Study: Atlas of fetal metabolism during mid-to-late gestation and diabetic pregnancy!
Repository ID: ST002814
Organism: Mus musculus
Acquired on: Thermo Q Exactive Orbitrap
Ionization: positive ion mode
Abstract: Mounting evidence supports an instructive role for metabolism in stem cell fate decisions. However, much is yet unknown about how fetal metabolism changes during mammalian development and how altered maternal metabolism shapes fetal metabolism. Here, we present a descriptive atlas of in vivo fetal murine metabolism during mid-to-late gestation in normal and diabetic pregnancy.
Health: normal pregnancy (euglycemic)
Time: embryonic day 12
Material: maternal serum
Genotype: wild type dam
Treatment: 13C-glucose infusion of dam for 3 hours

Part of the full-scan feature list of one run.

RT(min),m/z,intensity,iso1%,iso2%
12.71,889.3174,6.1e4,90,-
12.71,900.3040,4.3e4,76,-
12.71,849.3367,2.2e4,-,-
12.71,223.0958,1.8e4,-,-
12.71,157.1219,1.4e4,-,-
12.71,277.1980,1.2e4,-,-
12.71,246.1326,1.1e4,-,-
12.71,421.3202,1.0e4,-,-
12.71,201.1589,9.8e3,-,-
12.71,172.1692,9.1e3,-,-
12.76,212.1765,4.1e4,-,-
12.76,144.9817,3.6e4,-,-
12.76,212.1298,3.5e4,-,-
12.76,212.0838,3.4e4,-,-
12.76,158.1535,2.2e4,-,-
12.76,177.1115,1.4e4,-,-
12.76,279.1004,1.1e4,-,-
12.76,212.1482,1.0e4,-,-
12.76,257.1678,9.7e3,-,-
12.76,174.1272,8.5e3,-,-
12.82,190.0493,1.5e4,-,-
12.82,217.1789,1.3e4,-,-
12.82,236.9973,1.2e4,-,-
12.82,243.1364,1.0e4,-,-
12.88,175.1417,6.9e4,-,-
12.88,214.0985,3.3e4,-,-
12.88,391.9590,2.7e4,-,-
12.88,244.9318,1.8e4,-,-
12.88,336.9136,1.7e4,-,-
12.88,141.1130,1.5e4,-,-
12.88,204.1224,9.5e3,-,-
12.94,175.1777,3.5e4,-,-
12.94,142.0859,1.3e4,-,-
12.94,189.1218,1.2e4,-,-
12.94,312.9855,8.8e3,-,-
12.94,338.8828,6.4e3,-,-
12.99,189.0655,4.6e4,-,-
12.99,189.1610,4.3e4,-,-
12.99,189.2023,3.3e4,-,-
12.99,189.1244,3.3e4,-,-
